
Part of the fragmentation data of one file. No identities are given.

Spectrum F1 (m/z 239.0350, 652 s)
239.035 100
211.040 6
210.032 2
167.050 2
